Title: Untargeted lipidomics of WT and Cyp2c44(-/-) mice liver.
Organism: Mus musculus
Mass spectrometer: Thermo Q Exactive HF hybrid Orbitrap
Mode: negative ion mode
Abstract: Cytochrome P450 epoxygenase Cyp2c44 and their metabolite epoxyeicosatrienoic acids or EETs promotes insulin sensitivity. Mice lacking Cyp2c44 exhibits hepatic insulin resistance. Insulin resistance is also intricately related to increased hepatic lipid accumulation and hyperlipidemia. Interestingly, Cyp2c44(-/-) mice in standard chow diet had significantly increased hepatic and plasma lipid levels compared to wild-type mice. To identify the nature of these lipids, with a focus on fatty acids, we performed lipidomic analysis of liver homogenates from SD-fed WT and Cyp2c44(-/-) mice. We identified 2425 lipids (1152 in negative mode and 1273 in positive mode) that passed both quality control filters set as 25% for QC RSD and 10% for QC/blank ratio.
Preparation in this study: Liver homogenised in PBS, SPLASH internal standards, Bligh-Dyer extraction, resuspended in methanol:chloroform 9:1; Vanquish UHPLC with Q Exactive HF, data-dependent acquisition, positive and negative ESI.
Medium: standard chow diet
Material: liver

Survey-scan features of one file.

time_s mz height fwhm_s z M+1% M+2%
543 741.5939 3.4e5 5 - - -
543 698.5504 3.1e5 3 - - -
543 713.5372 2.7e5 6 - - -
543 678.5307 2.1e5 7 - - -
543 791.7128 1.6e5 8 - - -
543 971.7182 1.6e5 10 - - -
543 705.6417 1.1e5 7 - - -
544 872.6403 7.1e5 4 1 46 -
544 1074.7505 4.3e5 10 1 67 -
544 808.5867 4.1e5 4 - - -
544 826.5612 3.8e5 11 1 54 -
544 1479.9556 3.7e5 8 1 78 80
544 850.5627 3.7e5 11 1 59 -
544 775.7191 3.1e5 14 - - -
544 856.6067 2.0e5 7 - - -
544 807.7431 1.8e5 6 - - -
544 740.5606 1.4e5 6 - - -
544 763.6824 1.3e5 7 - - -
544 743.6924 1.1e5 12 - - -
545 870.6568 8.5e5 4 1 48 -
545 1463.9609 7.1e5 7 1 81 45
545 1048.7388 6.6e5 6 1 67 -
545 763.5130 6.5e5 16 - - -
545 647.6351 6.1e5 8 1 46 -
545 712.5668 5.0e5 4 - - -
545 732.5549 4.9e5 5 1 38 -
545 936.6705 4.7e5 6 - - -
545 998.7290 4.5e5 8 - - -
545 783.6380 3.0e5 4 - - -
545 1461.9479 2.7e5 6 1 89 -
545 788.5216 2.5e5 10 1 48 -
545 1011.7131 1.4e5 12 1 83 -
545 933.8114 1.0e5 7 - - -
546 1590.2928 8.8e5 5 1 101 -
546 673.6510 6.4e5 5 1 57 -
546 878.5933 2.8e5 9 1 61 -
546 763.6109 2.7e5 7 1 45 -
546 828.5746 1.9e5 5 - - -
546 719.6571 1.3e5 16 - - -
547 910.6556 1.2e6 4 1 65 -
547 803.7502 1.2e6 8 1 58 -
547 1016.7268 1.1e6 4 1 58 -
547 1050.7534 9.6e5 6 1 75 32
547 661.6507 7.9e5 10 1 54 18
547 807.6138 7.3e5 4 1 39 -
547 721.6715 6.6e5 5 1 61 -
547 784.5868 6.3e5 5 1 47 -
547 872.6833 4.6e5 4 - - -
547 947.7222 4.6e5 9 1 76 -
547 759.7251 4.0e5 8 1 67 -
547 819.7425 3.5e5 12 1 56 -
547 789.6236 2.2e5 5 - - -
547 905.8171 1.6e5 9 1 66 -
547 995.7202 1.5e5 14 - - -
547 717.6776 1.4e5 18 - - -
547 801.7352 1.3e5 10 - - -
547 214.9693 9.7e4 13 - - -
548 682.5996 1.4e6 5 1 42 -
548 885.5510 1.2e6 18 1 57 -
548 551.5417 1.2e6 4 1 38 -
548 565.5567 1.1e6 4 1 38 -
548 1544.3876 1.1e6 4 1 125 101
548 405.3017 1.1e6 10 1 26 -
548 708.6155 1.1e6 5 1 50 -
548 773.7403 1.0e6 4 1 58 -
548 789.7350 7.3e5 5 1 48 -
548 845.7978 5.5e5 4 - - -
548 949.7373 5.2e5 8 1 62 -
548 817.7653 5.0e5 8 1 67 -
548 1084.7610 4.5e5 4 - - -
548 848.6153 4.3e5 4 1 43 -
548 680.5824 4.3e5 5 - - -
548 861.7908 4.2e5 9 1 52 -
548 255.2332 4.1e5 41 - - -
548 1190.7721 4.1e5 6 1 37 -
548 847.7741 4.0e5 9 1 67 -
548 951.7499 3.7e5 6 1 52 -
548 764.5217 3.6e5 16 1 47 -
548 1055.7337 3.6e5 4 1 102 -
548 931.7260 3.6e5 4 1 64 -
548 889.8229 3.4e5 6 1 61 -
548 654.5674 3.4e5 5 - - -
548 791.7491 3.3e5 9 1 51 -
548 703.6620 3.1e5 9 1 49 -
548 1013.7293 2.9e5 11 1 47 -
548 840.6602 2.9e5 4 - - -
548 738.5092 2.9e5 11 1 45 -
548 973.7373 2.8e5 9 - - -
548 591.5722 2.7e5 5 - - -
548 714.5091 2.6e5 20 1 47 -
548 833.7577 2.6e5 12 1 51 -
548 887.8058 2.5e5 8 1 60 -
548 901.8225 2.5e5 6 - - -
548 761.7377 2.5e5 8 - - -
548 832.7853 2.5e5 19 - - -
548 706.6023 2.4e5 6 - - -
548 997.7352 2.3e5 11 - - -
548 945.8481 2.2e5 5 1 60 -
548 295.2286 2.2e5 15 - - -
548 957.7432 2.2e5 5 - - -
548 845.7581 2.1e5 11 - - -
548 1163.7546 2.1e5 4 - - -
548 343.2287 2.1e5 5 - - -
548 979.7282 2.0e5 6 - - -
548 537.5259 2.0e5 16 - - -
548 875.8088 2.0e5 9 1 75 -
548 871.8155 2.0e5 8 1 49 -
548 1030.7281 2.0e5 4 1 89 -
548 903.7975 1.9e5 12 - - -
548 687.6675 1.9e5 3 - - -
548 963.7159 1.9e5 8 - - -
548 859.7761 1.9e5 12 1 57 -
548 593.5517 1.8e5 6 - - -
548 989.7276 1.8e5 9 - - -
548 821.7585 1.8e5 12 - - -
548 987.7150 1.8e5 11 1 76 -
548 877.7850 1.8e5 12 - - -
548 955.7255 1.7e5 4 1 63 -
548 917.8158 1.7e5 9 1 78 -
548 981.7406 1.7e5 17 - - -
548 1015.7440 1.7e5 11 - - -
548 762.5990 1.7e5 5 - - -
548 577.5573 1.7e5 5 - - -
548 273.1346 1.6e5 15 - - -
548 735.6876 1.6e5 12 - - -
548 563.5408 1.6e5 9 - - -
548 919.8357 1.6e5 8 1 74 -
548 1076.7617 1.6e5 5 - - -
548 1502.2127 1.6e5 4 - - -
548 996.7188 1.6e5 13 - - -
548 847.8134 1.5e5 5 - - -
548 873.7864 1.5e5 6 - - -
548 965.7273 1.4e5 8 - - -
548 833.7990 1.4e5 6 - - -
548 1005.7373 1.4e5 4 - - -
548 929.8549 1.3e5 5 - - -
548 283.1919 1.2e5 38 - - -
548 549.5262 1.2e5 16 - - -
548 771.7232 1.1e5 6 - - -
549 639.5210 1.4e6 4 - - -
549 775.7551 1.3e6 4 1 53 12
549 702.5452 1.1e6 4 - - -
549 814.6431 9.1e5 4 1 52 -
549 691.6964 8.9e5 4 1 52 -
549 990.7105 7.8e5 4 - - -
549 726.6269 5.7e5 3 - - -
549 903.8427 2.4e5 5 - - -
550 797.6521 1.4e6 5 1 50 -
550 704.5591 1.1e6 5 - - -
550 756.5915 1.0e6 7 - - -
550 863.6870 1.0e6 5 1 54 -
550 925.6644 8.0e5 5 1 47 -
550 214.4198 7.7e5 5 - - -
550 214.4264 6.3e5 4 - - -
550 214.6770 3.3e5 4 - - -
550 848.6588 3.2e5 8 - - -
550 844.6096 2.7e5 4 - - -
550 824.6202 2.3e5 9 - - -
551 1586.2638 1.6e5 5 - - -
553 207.9222 7.8e5 6 2 16 -
553 208.1729 3.9e5 6 - - -
554 1026.7536 1.2e6 6 1 70 22
554 769.6244 1.1e6 6 1 49 -
554 207.9159 9.0e5 6 2 15 -
554 821.6324 7.1e5 5 1 48 40
554 899.6466 6.8e5 6 1 51 -
554 746.5713 6.2e5 5 1 42 -
554 787.7572 6.1e5 6 1 62 -
554 1477.2673 5.1e5 5 - - -
554 789.7706 4.9e5 9 - - -
554 208.1666 4.7e5 6 - - -
554 758.5915 4.6e5 5 - - -
554 696.6128 2.7e5 7 - - -
554 644.5942 2.0e5 5 - - -
555 1000.7392 1.3e6 6 1 65 -
555 654.5609 1.0e6 6 - - -
555 732.5770 6.9e5 5 1 43 15
555 1453.2614 4.8e5 6 - - -
555 618.5800 4.4e5 5 - - -
555 681.5776 3.4e5 5 - - -
555 670.5992 3.3e5 6 1 49 -
555 300.9616 3.0e5 5 - - -
556 1052.7700 1.0e6 6 1 71 -
556 628.5445 7.5e5 5 - - -
556 655.5636 6.9e5 4 1 55 -
556 786.6031 4.8e5 6 - - -
556 804.5773 4.5e5 9 - - -
556 706.5627 4.0e5 5 - - -
556 808.6243 2.4e5 6 1 54 -
556 406.3049 1.5e5 11 - - -
556 878.5938 1.5e5 20 - - -
556 950.7386 1.1e5 6 - - -
557 785.6467 1.2e6 6 1 47 -
557 820.6464 7.8e5 5 - - -
557 211.4199 7.3e5 6 - - -
557 851.8224 5.0e5 5 - - -
557 211.4264 4.9e5 6 - - -
557 715.6973 4.5e5 6 1 47 -
557 689.6804 3.6e5 7 - - -
557 211.6771 2.5e5 5 - - -
